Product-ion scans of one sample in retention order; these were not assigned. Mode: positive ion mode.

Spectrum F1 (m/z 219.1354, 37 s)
90.054 10000; 86.096 9657; 137.060 7931; 87.045 7240; 110.060 6378; 125.026 6378; 128.107 5687; 172.115 5515
130.052 5000; 136.062 5000; 84.962 4652; 160.095 4481; 173.085 4309; 119.088 4137; 139.056 4137; 149.009 4137
190.972 4137; 192.938 4137; 130.100 3966; 148.010 3966; 132.101 3792; 155.115 3792; 165.051 3792; 173.128 3792
217.105 3792; 127.050 2931; 176.987 2931; 202.110 2931

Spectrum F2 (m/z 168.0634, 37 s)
168.065 10000; 84.959 3467; 125.984 1909; 138.025 1049; 112.088 833; 166.078 806; 151.091 753; 156.973 618
144.962 591; 141.020 565; 112.020 538

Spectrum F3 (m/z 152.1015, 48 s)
89.060 10000; 106.994 767; 152.104 767; 100.029 748; 133.083 748; 110.036 710; 107.065 580; 110.059 580
134.985 561; 142.963 561; 126.973 523; 90.062 505; 109.041 505; 121.057 505; 130.961 486; 114.984 374
86.990 336

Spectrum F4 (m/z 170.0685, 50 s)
170.072 10000; 148.054 1958; 145.017 1454; 108.999 1335; 144.047 950; 108.074 891; 152.074 891; 89.058 801
100.991 771; 151.098 712; 95.014 682; 152.099 623; 156.076 564

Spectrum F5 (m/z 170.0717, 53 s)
170.070 10000; 134.088 1772; 152.097 1545; 113.037 1432; 104.030 1159; 84.964 841; 160.054 750; 89.062 728
143.034 682; 111.053 659; 105.053 637; 100.989 523; 90.062 500; 119.951 477

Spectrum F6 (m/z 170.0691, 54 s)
170.072 10000; 151.105 1464; 104.030 1057; 114.034 1057; 95.024 948; 158.046 867; 126.046 840; 110.026 786
156.081 732; 102.967 704; 146.975 677; 155.054 677; 118.041 569; 152.093 542; 117.955 515; 148.053 488

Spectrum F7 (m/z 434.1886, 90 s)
434.190 10000; 127.086 1199; 169.099 867; 392.182 686; 201.069 354; 231.068 354; 225.168 325; 151.088 318
193.045 311; 324.172 267; 138.897 260; 104.055 246; 183.142 246; 232.111 238; 416.186 238; 202.064 231
233.045 231; 145.174 224; 307.168 224; 240.182 217; 243.090 217; 159.057 202; 264.120 202; 418.184 202
137.070 195; 326.219 195; 306.128 188; 350.219 188

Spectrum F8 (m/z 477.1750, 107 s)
276.077 10000; 477.172 7266; 258.069 4253; 128.002 2239; 347.113 1865; 242.093 1542; 155.074 1144; 475.145 1119
433.167 1045; 459.164 970; 363.076 920; 294.086 870; 282.142 821; 155.998 696; 237.083 696; 200.061 671
277.082 671; 302.118 671; 261.142 647; 193.031 597; 202.110 597; 246.056 597; 279.114 597; 357.194 597
129.005 547; 158.114 547; 211.023 547; 231.150 547

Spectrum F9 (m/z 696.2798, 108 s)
477.176 10000; 478.182 2808; 258.064 2489; 276.073 2489; 479.180 1511; 481.192 1149; 243.104 1085; 128.003 894
240.079 809; 325.304 787; 480.183 766; 195.909 745; 479.051 745; 253.012 681; 218.069 660; 416.053 660
472.008 617; 539.166 617; 551.615 617; 428.383 596; 432.118 596; 478.121 574; 608.032 553; 480.092 532
203.054 511; 242.097 511; 259.076 511; 414.042 511

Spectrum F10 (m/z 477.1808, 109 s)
477.179 10000; 276.078 6973; 258.064 1875; 459.160 1625; 255.087 1225; 128.000 1050; 347.112 900; 254.124 850
238.985 825; 143.067 800; 429.148 750; 242.097 725; 258.865 650; 274.941 650; 146.014 625; 318.107 625
456.793 600; 115.039 575; 175.044 575; 218.070 575; 277.077 575; 294.058 550; 320.141 550; 97.030 525
236.089 525; 278.085 525; 432.194 500; 279.128 475

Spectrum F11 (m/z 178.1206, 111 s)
178.123 10000; 119.049 2350; 91.056 789; 168.011 771; 160.071 620; 134.093 508; 160.904 508; 135.941 451

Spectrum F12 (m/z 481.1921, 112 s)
481.189 10000; 411.140 1061; 90.008 934; 295.091 807; 193.113 701; 300.080 658; 140.072 616; 228.105 594
461.195 552; 249.056 531; 444.077 531; 331.060 510; 478.213 510; 213.985 467; 273.109 467; 426.826 467
460.956 467; 183.982 424; 319.807 424; 232.125 403; 268.111 403; 320.000 403; 258.044 382; 277.076 382
421.158 382; 163.062 361; 359.247 361; 258.153 340

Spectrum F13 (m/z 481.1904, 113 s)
481.185 10000; 253.063 1132; 324.047 970; 479.170 947; 463.178 808; 276.101 762; 328.098 762; 112.995 739
329.978 739; 390.108 646; 210.993 623; 316.185 623; 371.086 623; 234.960 601; 347.167 601; 270.081 577
203.094 554; 479.237 508; 263.075 462; 351.239 462; 454.118 462; 478.172 462; 341.178 439; 441.253 416
476.298 416; 385.024 393; 478.795 370

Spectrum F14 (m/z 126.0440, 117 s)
126.043 10000; 84.959 3735; 117.043 1144; 120.979 663

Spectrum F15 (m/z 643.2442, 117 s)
643.245 10000; 321.092 1444; 423.147 1200; 330.114 956; 330.025 867; 371.103 867; 331.116 800; 499.168 733
520.039 733; 420.115 711; 451.097 689; 484.174 689; 214.085 645; 265.154 645; 604.982 645; 330.083 622
640.244 622; 511.664 600; 523.218 600; 265.090 578; 410.960 578; 196.095 555; 493.098 555; 322.110 533
324.012 533; 421.137 533; 640.203 533; 177.012 511

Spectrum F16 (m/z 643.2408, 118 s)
643.239 10000; 330.107 1083; 640.226 848; 341.049 832; 321.103 769; 143.073 754; 463.180 706; 523.197 597
397.129 565; 448.048 565; 197.123 518; 202.996 518; 288.061 502; 487.010 502; 186.987 487; 353.008 487
546.236 471; 218.012 455; 555.147 455; 288.094 439; 350.988 439; 440.688 439; 526.188 424; 541.228 408
614.526 408; 223.100 392; 405.175 392; 641.101 392

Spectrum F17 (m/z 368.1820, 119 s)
368.180 10000; 168.102 6802; 271.125 1489; 169.106 1103; 128.072 919; 138.052 735; 263.101 680; 109.102 643
253.122 625; 117.088 607; 225.132 607; 272.133 607; 194.047 588; 104.962 570; 236.978 570; 344.922 570
151.144 478; 224.099 460; 254.117 460; 118.083 441; 297.151 441; 300.710 441; 286.990 423; 222.127 404
350.130 404; 110.057 386; 171.854 368; 332.073 368

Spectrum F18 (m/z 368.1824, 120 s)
368.181 10000; 168.102 5952; 271.127 2944; 253.116 1207; 225.125 1125; 169.103 1063; 138.054 798; 320.096 777
87.042 716; 244.880 695; 209.017 654; 284.005 654; 157.062 613; 325.316 613; 139.123 573; 178.134 573
259.123 573; 285.133 552; 291.043 552; 219.020 532; 83.074 511; 366.184 511; 108.078 491; 292.007 491
348.130 491; 230.080 470; 305.148 470; 352.965 470

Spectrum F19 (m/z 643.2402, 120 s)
643.244 10000; 425.167 823; 331.111 791; 330.110 759; 183.101 617; 132.014 570; 399.039 570; 564.689 570
330.860 554; 625.250 538; 141.054 522; 523.189 490; 267.100 475; 521.988 475; 380.143 459; 387.063 459
181.068 443; 143.069 427; 397.013 427; 641.492 411; 225.047 396; 249.103 396; 351.116 396; 377.108 396
489.027 396; 122.851 380; 204.933 380; 462.173 380

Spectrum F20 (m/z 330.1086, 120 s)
330.106 10000; 321.102 3291; 240.077 1503; 180.088 1425; 211.056 1243; 176.043 1191; 257.096 1036; 140.069 1010
210.951 907; 126.095 881; 197.124 881; 116.069 855; 156.098 855; 229.062 855; 109.078 829; 129.066 829
154.088 803; 163.034 803; 238.028 803; 190.082 777; 249.079 777; 272.130 751; 306.087 751; 313.141 751
201.955 725; 181.094 674; 217.065 674; 226.054 674

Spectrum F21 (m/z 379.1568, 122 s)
379.157 10000; 217.105 2629; 377.091 2532; 355.201 1081; 301.940 958; 310.072 958; 133.083 934; 185.079 860
362.185 860; 155.089 811; 161.136 786; 166.005 786; 224.985 688; 227.200 688; 174.058 663; 333.145 663
250.970 639; 377.195 614; 95.062 590; 115.957 565; 138.052 565; 275.145 565; 147.119 540; 199.083 540
203.011 540; 262.994 540; 158.926 516; 363.176 516

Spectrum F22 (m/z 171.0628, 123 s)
171.062 10000; 84.958 1924; 144.108 1388; 152.080 1388; 154.081 1041; 97.102 978; 148.032 789; 125.059 757
150.012 726; 116.928 694; 106.991 631; 124.009 631; 111.077 568; 102.970 536

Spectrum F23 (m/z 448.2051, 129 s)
448.203 10000; 215.083 646; 153.100 588; 169.093 539; 177.022 519; 201.069 519; 319.153 519; 392.173 460
176.080 421; 124.117 382; 127.086 333; 183.109 333; 226.111 333; 336.154 333; 205.067 323; 345.022 313
407.073 313; 231.054 304; 128.089 294; 139.121 294; 259.025 294; 385.099 294; 415.691 294; 136.984 284
159.057 284; 374.165 284; 281.153 274; 146.058 264

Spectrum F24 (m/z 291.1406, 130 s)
291.141 10000; 86.099 983; 120.084 737; 96.050 699; 146.084 643; 150.054 624; 277.125 605; 227.106 548
201.089 510; 162.091 492; 274.091 492; 104.044 473; 128.070 473; 187.031 473; 227.040 473; 248.142 473
281.156 473; 122.844 435; 150.985 435; 159.043 435; 97.101 416; 154.091 416; 161.104 416; 245.149 416
273.122 416; 289.119 416; 144.103 378; 266.992 378

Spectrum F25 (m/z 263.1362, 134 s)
261.131 10000; 263.136 2333

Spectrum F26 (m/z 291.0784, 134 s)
291.080 10000; 289.091 4800; 178.998 2029; 222.015 1087; 177.045 978; 173.997 887; 248.034 870; 189.121 743
150.971 688; 186.091 616; 171.116 598; 145.016 580; 234.070 580; 272.112 580; 132.066 562; 186.110 562
159.090 544; 205.126 544; 176.012 526; 152.929 507; 238.118 507; 266.091 507; 192.009 489; 223.026 489
226.101 489; 231.080 489; 272.065 489; 86.092 471

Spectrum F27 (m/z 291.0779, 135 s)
289.088 10000; 291.079 8193; 177.043 1172; 205.018 1038; 271.107 891; 249.036 720; 182.082 610; 165.054 598
221.071 598; 159.040 525; 133.018 513; 147.048 464; 108.046 439; 132.065 415; 207.038 403; 195.054 366
239.034 366; 163.022 342; 226.082 342; 247.082 342; 251.089 342; 262.052 342; 245.100 330; 107.083 317
148.057 317; 197.103 317; 266.155 317; 213.089 305

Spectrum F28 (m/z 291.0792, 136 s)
289.088 10000; 291.083 4089; 207.048 693; 231.080 621; 243.130 621; 255.080 549; 269.083 477; 227.237 448
110.076 434; 177.105 434; 245.096 434; 251.083 434; 289.163 434; 186.091 419; 96.040 405; 189.086 405
227.197 405; 272.104 376; 115.008 361; 203.003 361; 228.920 361; 261.061 361; 154.088 347; 179.002 347
179.066 347; 236.080 347; 130.088 332; 99.078 318

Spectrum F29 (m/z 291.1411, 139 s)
291.141 10000; 144.106 1605; 123.059 1204; 141.027 1204; 216.071 1173; 142.054 1142; 181.095 1142; 127.050 1080
289.122 1080; 130.084 988; 166.082 988; 246.103 988; 256.116 988; 255.119 957; 99.085 926; 149.056 926
272.058 926; 259.053 864; 273.123 864; 167.066 803; 203.096 803; 118.092 741; 177.089 741; 129.111 710
154.120 710; 162.064 710; 231.062 710; 282.107 710

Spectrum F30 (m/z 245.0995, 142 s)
245.100 10000; 184.074 1957; 188.078 1132; 202.044 1040; 204.034 1009; 79.057 978; 160.106 917; 170.059 917
110.070 856; 173.081 856; 239.031 856; 165.054 826; 147.043 795; 160.081 765; 178.088 734; 200.108 734
132.997 703; 227.089 703; 243.063 642; 144.076 581; 229.072 551

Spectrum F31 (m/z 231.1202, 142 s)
231.120 10000; 117.967 1038; 156.084 980; 166.041 951; 133.102 922; 157.036 894; 163.030 778; 212.881 720
213.069 663; 213.115 634; 185.055 605; 200.058 576; 150.066 547; 194.115 547; 172.111 519; 149.073 490

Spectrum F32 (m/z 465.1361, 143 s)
465.137 10000; 462.221 1227; 283.170 717; 305.156 449; 203.102 405; 133.089 392; 141.102 386; 284.182 343
127.082 318; 239.090 312; 347.162 312; 385.135 299; 463.221 280; 406.192 255; 421.072 255; 144.113 249
193.046 249; 195.057 249; 196.133 243; 378.221 231; 411.091 224; 424.194 224; 447.133 224; 433.124 212
463.136 212; 158.995 206; 219.144 206; 193.097 199

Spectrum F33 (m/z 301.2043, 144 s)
283.175 10000; 133.085 3059; 89.060 2830; 284.178 1434; 177.111 1233; 239.149 324; 134.088 260; 195.125 260
285.177 228

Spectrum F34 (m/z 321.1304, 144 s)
321.133 10000; 319.137 7056; 276.249 594; 161.069 543; 319.039 543; 171.118 518; 183.112 518; 303.144 505
262.004 480; 255.023 467; 279.149 429; 145.015 404; 151.823 404; 180.061 404; 207.048 404; 261.040 392
265.154 379; 81.033 366; 87.121 366; 125.090 366; 149.060 353; 223.101 353; 268.054 353; 142.022 341
198.064 341; 253.016 328; 296.056 328; 215.056 316

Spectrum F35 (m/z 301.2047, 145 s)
283.175 10000; 133.086 2671; 89.060 2603; 284.179 1338; 177.112 1315; 195.122 305; 285.180 270; 239.149 257

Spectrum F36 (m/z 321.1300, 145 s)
319.136 10000; 321.133 1295; 261.130 929

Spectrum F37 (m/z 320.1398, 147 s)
320.139 10000; 261.131 6334; 262.135 589

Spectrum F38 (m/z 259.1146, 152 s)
259.116 10000; 86.098 1411; 201.922 991; 107.048 961; 84.957 871; 187.170 871; 237.139 871; 246.064 871
207.882 811; 240.126 811; 150.047 751; 137.015 721; 149.050 721; 197.084 721; 146.122 691; 181.084 691
257.106 691; 85.029 660; 182.013 660; 240.732 660; 96.068 571; 191.010 571; 214.995 571; 150.090 540
225.066 540; 230.080 511

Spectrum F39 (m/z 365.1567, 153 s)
365.157 10000; 363.162 2817; 277.088 179; 363.122 176; 311.048 143; 259.119 133; 301.155 100; 285.132 97
291.108 91; 116.105 88; 196.097 88; 105.033 85; 145.021 85; 178.081 85; 221.122 85; 339.816 85
106.971 82; 275.110 82; 303.129 82; 87.055 76; 212.100 76; 244.122 76; 357.686 76; 87.099 73
135.045 73; 147.088 73; 251.101 73; 363.055 73

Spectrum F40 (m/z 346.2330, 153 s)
327.201 10000; 133.086 4663; 89.060 4641; 328.205 3066; 177.112 1846; 344.229 671; 221.137 614; 183.079 513
329.206 468; 134.089 400; 283.174 340; 239.148 329; 90.064 275; 178.116 248

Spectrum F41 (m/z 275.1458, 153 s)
275.147 10000; 215.069 858; 107.071 739; 124.040 599; 213.057 519; 157.053 479; 186.093 479; 147.073 439
183.073 419; 184.931 419; 191.083 419; 273.141 419; 219.069 399; 273.119 379; 258.092 319

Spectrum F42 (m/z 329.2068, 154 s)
327.201 10000; 133.086 9780; 89.060 9253; 177.112 4121; 221.138 958; 134.089 943; 283.174 792; 239.149 788
90.063 627; 178.115 581; 329.206 515; 195.123 267

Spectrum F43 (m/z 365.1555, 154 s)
363.162 10000; 365.156 4641; 305.158 1406

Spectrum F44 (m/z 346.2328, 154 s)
327.201 10000; 133.086 4736; 89.060 4631; 328.204 3469; 177.112 2053; 183.078 957; 344.229 687; 329.206 604
221.138 574; 134.089 479; 239.148 358; 283.175 342; 178.115 275

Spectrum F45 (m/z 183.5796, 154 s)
161.065 10000; 139.053 3897; 163.028 1815; 126.044 1390; 145.019 1064; 148.059 760; 117.040 684; 100.992 509
152.060 502; 141.959 395; 94.917 380; 160.058 327; 140.055 289; 161.040 289; 89.060 258; 138.045 258
147.048 251

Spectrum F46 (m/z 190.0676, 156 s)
190.067 10000; 161.065 3123; 139.052 1384; 163.027 689; 113.037 436; 168.051 393; 126.039 361; 152.059 361
148.056 328; 112.026 307; 145.015 264; 135.048 210; 174.001 210; 143.098 183; 167.960 183; 133.017 172
167.050 162; 100.992 156; 181.061 156; 176.986 145; 98.974 140; 95.024 135; 95.086 129; 142.964 129
145.082 118; 182.081 118; 97.993 113; 114.970 113

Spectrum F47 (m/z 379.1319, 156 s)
377.141 10000; 379.134 2683; 319.136 1510; 320.141 333; 251.078 325; 233.068 305

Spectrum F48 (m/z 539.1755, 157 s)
539.174 10000; 419.223 1260; 437.236 531; 439.247 333; 181.048 321; 340.146 296; 149.039 266; 463.203 241
335.057 235; 529.177 222; 536.250 222; 287.992 210; 195.064 198; 203.084 198; 287.155 191; 375.192 191
143.079 179; 205.010 179; 110.071 173; 191.037 173; 289.210 161; 393.214 161; 485.181 161; 131.070 154
185.080 154; 249.117 154; 405.997 154; 419.119 154

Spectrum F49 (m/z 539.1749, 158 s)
539.172 10000; 419.227 1941; 377.146 403; 87.042 378; 116.076 306; 438.239 298; 206.067 290; 370.087 290
110.067 282; 263.140 282; 437.230 282; 504.430 282; 283.111 274; 322.195 274; 339.055 274; 196.010 266
239.085 266; 215.044 258; 218.095 258; 273.032 258; 317.992 258; 439.242 250; 334.111 242; 537.292 242
172.081 233; 523.254 233; 210.123 225; 227.105 225

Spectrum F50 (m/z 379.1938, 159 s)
379.195 10000; 377.143 2930; 319.134 1379; 291.048 696; 116.073 657; 377.202 630; 377.222 539; 173.135 486
219.120 473; 319.166 473; 296.051 460; 319.095 447; 377.265 434; 343.135 421; 313.121 407; 133.091 394
160.076 381; 178.093 381; 225.147 381; 132.964 368; 319.667 368; 360.079 368; 213.007 355; 233.063 355
166.912 342; 359.130 342; 155.119 328; 216.135 328

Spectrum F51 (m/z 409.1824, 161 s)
409.183 10000; 407.190 4731; 349.182 493; 213.076 266; 205.090 175; 212.089 162; 350.184 142; 244.091 129
351.135 101; 177.115 99; 258.136 96

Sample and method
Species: Homo sapiens
MS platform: maXis
Study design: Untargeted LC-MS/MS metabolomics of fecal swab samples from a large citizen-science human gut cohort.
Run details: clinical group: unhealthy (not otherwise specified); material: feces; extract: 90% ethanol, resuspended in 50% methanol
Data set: AmericanGut3K dataset
